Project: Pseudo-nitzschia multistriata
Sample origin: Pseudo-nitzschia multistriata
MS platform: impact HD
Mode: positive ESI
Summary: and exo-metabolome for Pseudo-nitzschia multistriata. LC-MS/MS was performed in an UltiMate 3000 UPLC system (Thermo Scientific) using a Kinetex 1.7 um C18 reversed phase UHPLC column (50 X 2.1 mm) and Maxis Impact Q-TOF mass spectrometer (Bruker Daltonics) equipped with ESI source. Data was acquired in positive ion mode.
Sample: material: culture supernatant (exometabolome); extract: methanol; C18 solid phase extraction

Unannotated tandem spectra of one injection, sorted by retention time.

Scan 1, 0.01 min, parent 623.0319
393.9601 178
413.9689 120
415.9625 113
455.9813 185
475.9881 219
477.9837 331
540.0030 908
541.0053 112
558.0145 320
623.0318 999

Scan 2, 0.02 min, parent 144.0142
80.0032 40
96.9651 31
98.9865 34
111.9816 267
112.9905 999
113.9936 72
114.9877 42
125.9999 172
144.0140 219

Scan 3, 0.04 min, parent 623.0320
393.9613 206
413.9679 130
415.9647 114
455.9808 185
475.9877 188
477.9836 378
540.0029 912
541.0049 111
558.0145 330
623.0325 999

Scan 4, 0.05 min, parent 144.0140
80.0025 44
98.9856 41
111.9830 296
112.9902 999
113.9954 46
114.9868 38
126.0004 167
144.0140 431

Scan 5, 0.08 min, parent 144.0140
80.0034 33
96.9645 34
111.9813 320
112.9902 999
113.9920 53
114.9865 77
126.0005 190
144.0142 262

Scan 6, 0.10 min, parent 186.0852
82.0180 141
86.0131 88
117.9407 67
120.9671 63
136.9189 191
138.9852 179
142.9507 93
144.9749 63
180.9995 84
186.0862 999

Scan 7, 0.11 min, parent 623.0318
331.9406 109
393.9606 202
413.9682 127
415.9632 122
455.9809 179
475.9874 192
477.9835 365
540.0031 956
558.0133 316
623.0316 999

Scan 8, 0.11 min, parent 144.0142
70.9483 45
80.0046 34
98.9852 46
111.9823 353
112.9904 999
113.9932 57
114.9864 48
126.0000 258
127.0049 49
144.0143 304

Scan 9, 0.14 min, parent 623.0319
393.9608 181
413.9685 117
415.9640 105
455.9810 161
475.9878 202
477.9841 335
540.0026 851
541.0078 103
558.0139 262
623.0321 999

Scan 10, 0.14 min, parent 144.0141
80.0024 37
96.9657 36
111.9825 230
112.9903 999
113.9934 90
114.9857 42
126.0002 171
144.0137 358

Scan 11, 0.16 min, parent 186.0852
79.0081 90
82.0197 141
85.0209 92
116.9339 61
118.9295 68
120.9714 136
138.9830 75
162.9862 93
181.0036 144
186.0850 999

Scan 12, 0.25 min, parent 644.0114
122.0364 287
124.0490 304
144.0213 270
563.2177 999
565.2218 245
585.2039 605
641.3348 793
642.2837 230
642.3382 333
644.0122 383

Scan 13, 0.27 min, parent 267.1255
80.9989 469
110.0313 80
122.0337 974
123.0416 999
124.0490 295
139.0634 156
209.1147 356
237.1129 281
239.1289 286
267.1260 295

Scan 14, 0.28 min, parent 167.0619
80.9990 999
82.0017 71
84.9146 118
118.9808 105
122.0337 286
123.0398 51
136.9951 137
138.9922 54
139.0635 239
167.0629 146

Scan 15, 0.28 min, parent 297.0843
80.9991 80
110.0314 42
122.0338 999
123.0404 176
124.0493 32
163.0676 45
188.0901 69
205.1194 38
297.0858 103

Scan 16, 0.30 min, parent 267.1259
80.9991 415
122.0340 978
123.0417 999
124.0490 245
139.0636 151
167.0634 92
209.1150 309
237.1130 243
239.1290 220
267.1268 220

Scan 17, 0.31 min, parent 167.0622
80.9991 999
84.9151 370
102.9289 64
118.9814 115
122.0337 287
123.0400 64
136.9944 143
137.9947 53
139.0631 220
167.0625 125

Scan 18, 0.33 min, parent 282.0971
110.0318 409
122.0340 91
123.0419 999
124.0494 509
137.0472 111
144.0141 78
186.0842 66
204.0875 50
221.1161 126
253.0922 150

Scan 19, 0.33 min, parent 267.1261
80.9990 452
122.0338 999
123.0417 964
124.0490 286
139.0637 155
167.0633 99
209.1149 304
237.1128 277
239.1287 238
267.1271 257

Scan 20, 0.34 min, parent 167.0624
80.9990 999
82.0022 65
84.9149 202
100.9681 42
118.9805 113
122.0331 346
123.0417 80
136.9943 134
139.0622 202
167.0637 176

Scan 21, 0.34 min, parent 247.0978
122.0338 154
123.0418 385
133.0396 186
160.0564 389
161.0399 213
174.0731 999
175.0734 112
202.0723 692
219.1007 370
247.0988 716

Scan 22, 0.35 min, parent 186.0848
82.0197 226
83.0038 51
83.0233 10
94.0220 29
100.0344 50
110.0561 13
120.0437 8
138.0572 29
140.0719 8
186.0848 999

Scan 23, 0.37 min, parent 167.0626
80.9990 999
84.9157 108
102.9308 41
110.0302 39
122.0333 256
123.0420 67
136.9945 61
139.0630 269
160.0131 34
167.0638 125

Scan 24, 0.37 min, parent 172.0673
68.0008 82
79.0074 22
86.0156 101
90.8602 25
93.0018 36
108.8737 32
124.0381 44
138.9836 34
155.0312 52
172.0670 999

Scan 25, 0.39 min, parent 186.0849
80.0046 11
82.0199 207
83.0034 54
83.0227 18
94.0226 24
100.0335 54
110.0583 17
120.0430 14
138.0570 23
186.0850 999

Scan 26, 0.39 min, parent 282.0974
110.0315 478
122.0336 113
123.0418 999
124.0493 608
137.0476 131
144.0140 71
204.0872 72
221.1162 128
249.1127 49
253.0912 169

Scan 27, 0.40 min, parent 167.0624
79.0078 70
80.9992 999
84.9147 105
120.0434 76
122.0337 330
123.0387 64
136.9945 78
139.0632 257
148.0421 61
167.0608 139

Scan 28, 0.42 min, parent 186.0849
82.0198 191
83.0040 47
83.0230 14
94.0224 24
100.0342 61
110.0565 14
120.0441 12
138.0562 33
150.0590 12
186.0851 999

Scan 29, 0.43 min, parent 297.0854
80.9992 79
122.0338 999
123.0395 158
163.0674 68
188.0890 54
205.1197 44
297.0849 106

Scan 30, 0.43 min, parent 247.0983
123.0420 291
133.0403 224
160.0558 518
161.0409 304
174.0734 999
175.0736 188
184.0597 148
202.0721 787
219.1007 510
247.0982 858

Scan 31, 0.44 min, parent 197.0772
83.0155 101
111.0157 704
122.0597 640
123.0612 82
126.0288 75
138.0319 999
139.0350 125
150.0574 162
150.9357 185
168.0731 293

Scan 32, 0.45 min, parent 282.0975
110.0317 462
122.0338 55
123.0419 999
124.0495 613
125.0527 41
137.0474 110
144.0141 75
204.0879 64
221.1163 125
253.0917 173

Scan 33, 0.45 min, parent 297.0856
80.9992 71
122.0338 999
123.0400 149
163.0669 42
188.0901 58
205.1206 45
269.0883 40
297.0854 105

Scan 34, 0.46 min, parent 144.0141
111.9822 306
112.9901 999
113.9931 78
114.9865 33
126.0006 207
144.0139 286

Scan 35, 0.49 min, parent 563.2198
110.0317 451
122.0339 144
123.0418 912
124.0496 999
221.1160 205
253.0911 221
263.0763 201
264.0838 230
283.1045 156
563.2216 334

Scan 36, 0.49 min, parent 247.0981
123.0421 228
133.0406 247
160.0556 662
161.0398 319
174.0732 996
175.0726 173
178.0694 115
202.0718 999
219.1007 501
247.0985 914

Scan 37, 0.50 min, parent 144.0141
111.9821 295
112.9902 999
113.9938 72
114.9860 35
126.0002 195
144.0141 258

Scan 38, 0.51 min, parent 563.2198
110.0316 437
122.0335 126
123.0418 831
124.0495 999
221.1167 194
253.0919 217
263.0776 211
264.0844 218
283.1047 141
563.2205 387

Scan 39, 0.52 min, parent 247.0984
123.0420 211
133.0407 259
160.0557 554
161.0406 302
174.0735 999
175.0734 138
202.0719 972
203.0755 122
219.1003 481
247.0985 931

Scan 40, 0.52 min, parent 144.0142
80.0032 34
98.9845 30
111.9821 349
112.9902 999
113.9950 74
114.9865 49
126.0006 279
144.0143 263

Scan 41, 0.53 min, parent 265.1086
80.9990 312
122.0338 999
123.0415 715
139.0634 489
167.0625 861
174.0746 101
202.0722 92
222.0489 93
232.0553 191
263.0771 439

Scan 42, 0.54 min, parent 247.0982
123.0418 161
133.0398 208
134.0347 128
160.0556 525
161.0407 256
174.0734 999
175.0736 141
202.0720 766
219.1002 438
247.0986 943

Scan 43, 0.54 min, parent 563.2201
110.0317 418
122.0337 138
123.0417 959
124.0498 999
221.1159 216
253.0916 279
263.0766 205
264.0844 222
283.1059 168
563.2203 333

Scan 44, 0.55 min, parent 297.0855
80.9990 88
122.0338 999
123.0414 196
124.0474 36
154.0115 54
163.0669 79
188.0915 81
191.0663 42
205.1207 33
297.0864 111

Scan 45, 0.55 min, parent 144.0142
70.9470 33
111.9822 367
112.9901 999
113.9938 74
114.9864 39
126.0003 247
144.0143 274

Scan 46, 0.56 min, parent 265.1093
80.9988 290
122.0335 999
123.0418 510
139.0629 510
147.0450 121
167.0625 896
174.0727 94
199.0711 139
232.0552 251
263.0771 639

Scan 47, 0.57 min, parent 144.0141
85.9748 31
111.9824 350
112.9903 999
113.9939 78
114.9866 50
126.0007 236
144.0139 309

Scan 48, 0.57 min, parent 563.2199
110.0318 389
123.0419 794
124.0497 999
221.1171 213
253.0919 188
263.0768 190
264.0843 215
281.0890 126
283.1050 142
563.2219 322

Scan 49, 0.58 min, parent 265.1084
80.9989 439
122.0338 999
123.0419 767
139.0636 567
147.0455 145
149.0482 164
167.0624 779
199.0721 225
232.0563 379
263.0767 994

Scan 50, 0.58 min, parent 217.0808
122.0284 67
138.0576 103
140.0728 99
150.0589 374
150.9348 75
151.0636 72
168.0719 999
169.0762 85
198.0866 318
217.0816 144

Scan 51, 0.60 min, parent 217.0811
95.0072 136
105.0305 120
112.0361 112
123.0411 211
150.0579 330
150.9357 227
168.0722 999
169.0756 117
198.0874 361
217.0807 361

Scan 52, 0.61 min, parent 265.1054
80.9989 213
114.9820 167
122.0343 658
123.0420 856
139.0626 181
167.0629 379
199.0720 214
222.0468 149
232.0554 488
263.0778 999

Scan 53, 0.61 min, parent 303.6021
110.0313 489
123.0418 999
124.0500 741
137.0477 67
186.0737 66
202.0822 77
221.1178 70
235.0802 136
253.0921 94
264.1261 79

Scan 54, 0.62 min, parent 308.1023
80.9998 181
110.0315 66
122.0344 837
123.0424 999
124.0451 123
150.0349 68
159.0280 296
174.9408 72
191.1006 67
308.1020 376

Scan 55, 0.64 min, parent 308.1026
80.9990 163
110.0313 72
122.0339 999
123.0412 899
124.0460 67
139.0636 105
141.0132 82
159.0271 411
174.9418 61
308.1024 436

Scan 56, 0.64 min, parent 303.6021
110.0315 444
123.0419 999
124.0497 557
137.0479 69
186.0762 58
204.0883 44
221.1140 52
235.0792 134
253.0897 79
264.1257 124

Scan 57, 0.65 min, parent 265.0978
80.9990 230
82.0062 111
122.0332 619
123.0420 999
124.0468 125
163.0669 131
167.0636 129
199.0712 233
232.0544 277
263.0769 705

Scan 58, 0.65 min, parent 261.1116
123.0406 153
147.0459 406
149.0485 126
191.0257 157
199.0716 268
222.0469 185
231.0500 121
232.0553 534
245.0681 115
261.1107 999

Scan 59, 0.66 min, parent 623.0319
331.9402 98
393.9614 170
413.9680 122
455.9814 147
475.9886 160
477.9828 331
540.0029 781
541.0078 98
558.0132 281
623.0324 999

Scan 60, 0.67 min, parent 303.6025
110.0315 475
123.0418 999
124.0490 548
137.0480 49
202.0822 84
221.1151 98
235.0796 145
253.0902 87
264.1258 72
281.0872 61

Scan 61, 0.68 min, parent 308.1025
80.9985 162
122.0344 842
123.0416 999
137.0481 99
139.0628 159
159.0279 364
165.0833 84
191.0999 81
279.1287 109
308.1027 326

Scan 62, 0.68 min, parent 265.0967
80.9991 167
82.0053 83
122.0331 416
123.0420 999
124.0464 94
174.0721 84
220.0643 78
232.0568 165
237.1118 87
263.0753 235

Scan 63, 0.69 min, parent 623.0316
393.9609 183
413.9691 124
415.9631 110
455.9803 157
475.9872 195
477.9832 328
540.0019 879
541.0057 119
558.0141 288
623.0316 999

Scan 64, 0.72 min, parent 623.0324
393.9603 175
413.9677 129
415.9646 108
455.9817 178
475.9884 194
477.9843 333
540.0034 959
541.0073 111
558.0142 308
623.0328 999

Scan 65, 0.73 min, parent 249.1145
82.0065 67
122.0343 167
123.0420 999
124.0463 118
174.0742 57
176.0538 52
202.0724 59
204.0878 83
210.0445 53
249.1131 80

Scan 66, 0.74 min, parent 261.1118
123.0429 114
160.0581 72
177.0206 69
185.0683 62
199.0727 97
200.0761 58
218.0501 81
222.0490 75
232.0553 89
261.1102 999

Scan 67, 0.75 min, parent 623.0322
331.9395 92
393.9609 191
413.9688 127
415.9639 141
455.9805 178
475.9869 178
477.9838 344
540.0031 896
558.0148 258
623.0315 999

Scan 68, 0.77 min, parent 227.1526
83.0399 107
91.0085 137
100.0708 999
109.0259 101
122.0315 97
123.0428 115
145.0729 97
149.0653 80
172.0678 90
209.1443 129

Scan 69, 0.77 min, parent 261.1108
110.0319 81
122.0341 120
123.0411 206
162.9886 73
165.0443 90
177.0159 92
181.0014 82
185.0688 133
232.0585 82
261.1113 999

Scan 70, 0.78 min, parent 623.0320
331.9413 107
393.9603 190
413.9673 121
415.9640 113
455.9820 173
475.9887 211
477.9831 326
540.0029 917
558.0148 299
623.0314 999

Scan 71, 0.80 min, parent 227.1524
81.0238 85
83.0394 100
91.0107 72
100.0699 999
135.0450 101
149.0709 74
150.9362 108
174.9564 121
209.1388 140
227.1526 85

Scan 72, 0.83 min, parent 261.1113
122.0330 81
123.0426 136
145.0557 85
160.0457 91
165.0503 87
181.0038 113
185.0686 151
199.0711 87
259.1242 83
261.1121 999

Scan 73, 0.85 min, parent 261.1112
80.9985 75
82.0058 65
83.0037 55
123.0422 168
165.0509 68
175.0581 61
181.0005 87
185.0659 168
244.1303 54
261.1111 999

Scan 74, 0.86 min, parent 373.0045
123.0409 107
157.0517 999
172.0577 149
200.0570 196
201.0625 169
202.0738 211
203.0692 138
217.0835 289
245.0790 152
373.0048 888

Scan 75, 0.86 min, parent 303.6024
102.0499 998
110.0320 185
123.0412 999
123.0797 466
124.0486 597
147.0835 139
167.0663 108
186.0746 128
235.0787 108
284.1282 102

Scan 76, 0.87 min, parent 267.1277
80.9986 89
122.0341 377
123.0419 999
124.0480 121
139.0637 84
174.0719 62
179.0329 70
191.1019 96
220.0679 88
237.0978 97

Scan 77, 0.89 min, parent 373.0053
123.0398 91
157.0522 999
173.0628 123
200.0565 165
201.0635 121
202.0720 192
217.0827 285
218.0684 90
245.0828 283
373.0030 660

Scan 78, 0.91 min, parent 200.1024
91.0114 60
96.0391 296
102.0503 59
108.0406 50
114.0493 47
140.9277 54
156.0479 47
174.9537 61
194.9624 69
200.1031 999

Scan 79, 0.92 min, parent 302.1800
81.0247 134
84.0361 102
95.0445 134
102.0503 999
103.0539 87
110.0321 333
123.0417 502
123.0799 310
124.0490 388
302.1788 210

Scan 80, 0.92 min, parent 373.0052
157.0519 999
173.0663 160
190.0670 89
200.0559 141
202.0720 141
217.0832 227
241.0469 86
245.0810 113
327.9795 120
373.0052 531

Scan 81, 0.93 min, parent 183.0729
79.0076 412
82.0199 999
83.0051 280
100.0320 240
103.0119 306
113.9243 487
126.0533 434
131.9391 645
134.0100 418
176.9550 310

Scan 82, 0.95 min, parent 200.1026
96.0385 308
108.0420 109
114.0508 53
116.9334 61
152.9739 60
156.0471 52
174.9520 87
176.9524 54
194.9666 57
200.1026 999

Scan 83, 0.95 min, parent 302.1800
81.0254 89
102.0495 999
103.0549 173
110.0319 146
123.0417 684
123.0788 507
124.0498 340
128.0699 166
186.0741 110
302.1779 202

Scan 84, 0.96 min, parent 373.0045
157.0519 860
172.0594 186
173.0653 209
200.0560 247
201.0622 212
202.0693 361
217.0865 337
245.0821 142
327.9789 166
373.0054 999

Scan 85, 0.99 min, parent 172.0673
79.0077 68
86.9612 76
93.0002 74
120.9707 89
124.0375 92
128.0104 76
138.9844 236
146.0265 75
155.0275 373
172.0679 999

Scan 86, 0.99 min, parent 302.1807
81.0239 197
95.0398 89
102.0500 999
110.0309 241
119.0502 94
123.0419 324
123.0803 362
144.0134 82
300.1196 73
302.1781 164

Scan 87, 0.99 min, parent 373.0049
157.0521 380
173.0642 254
200.0563 330
201.0628 218
202.0735 174
203.0699 235
217.0863 256
218.0698 134
245.0822 202
373.0052 999

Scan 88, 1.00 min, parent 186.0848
82.0201 266
83.0028 44
83.0231 35
94.0218 23
95.0074 23
98.0168 36
100.0334 119
138.0576 48
138.9844 24
186.0853 999

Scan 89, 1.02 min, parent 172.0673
90.8607 71
96.0380 75
104.0074 132
120.9705 61
124.0392 131
128.0153 47
138.9834 177
154.0518 48
155.0279 181
172.0670 999

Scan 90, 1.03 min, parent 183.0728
82.0198 999
94.0217 347
97.9274 645
113.9239 393
131.9361 443
136.9182 359
138.0579 406
140.0732 313
159.9376 590
174.9590 488

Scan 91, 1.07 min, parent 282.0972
110.0316 559
122.0339 145
123.0420 999
124.0495 510
137.0472 113
139.0638 69
144.0141 130
221.1160 94
223.0771 52
253.0929 169

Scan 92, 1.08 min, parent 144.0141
70.9472 30
85.9737 50
98.9840 67
111.9822 341
112.9901 999
113.9929 105
126.0009 172
127.0052 39
144.0135 253

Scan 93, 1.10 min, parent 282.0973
110.0314 511
122.0342 188
123.0419 999
124.0493 483
137.0468 84
139.0641 61
144.0147 107
204.0879 62
221.1150 114
253.0927 137

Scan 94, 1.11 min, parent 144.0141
98.9837 36
111.9819 376
112.9902 999
113.9939 58
126.0003 277
128.0130 39
144.0141 286

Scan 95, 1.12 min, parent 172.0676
68.0020 119
104.0087 91
120.9699 93
124.0383 165
126.0546 112
128.0119 105
138.9830 190
146.0276 123
155.0325 205
172.0671 999

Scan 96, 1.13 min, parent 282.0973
82.0071 46
110.0316 370
122.0338 148
123.0418 999
124.0492 467
137.0481 66
139.0633 54
144.0137 97
221.1150 80
253.0908 156

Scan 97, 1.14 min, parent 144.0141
70.9459 41
85.9741 30
97.9645 36
111.9824 301
112.9901 999
113.9796 42
113.9953 50
114.9867 51
125.9998 210
144.0145 254

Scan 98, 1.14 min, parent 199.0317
72.8886 183
96.0390 999
97.0224 372
105.0292 147
114.0524 160
132.9212 225
150.9370 601
168.9506 155
174.9540 369
176.9549 207

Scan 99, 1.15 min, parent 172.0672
72.8883 69
91.0112 137
96.0396 72
102.9562 105
104.0077 75
126.0594 70
128.0147 235
138.9831 60
155.0304 239
172.0675 999

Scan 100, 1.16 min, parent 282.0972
110.0317 385
122.0331 178
123.0417 999
124.0492 474
137.0477 104
144.0145 62
204.0883 50
221.1170 79
223.0784 44
253.0922 137
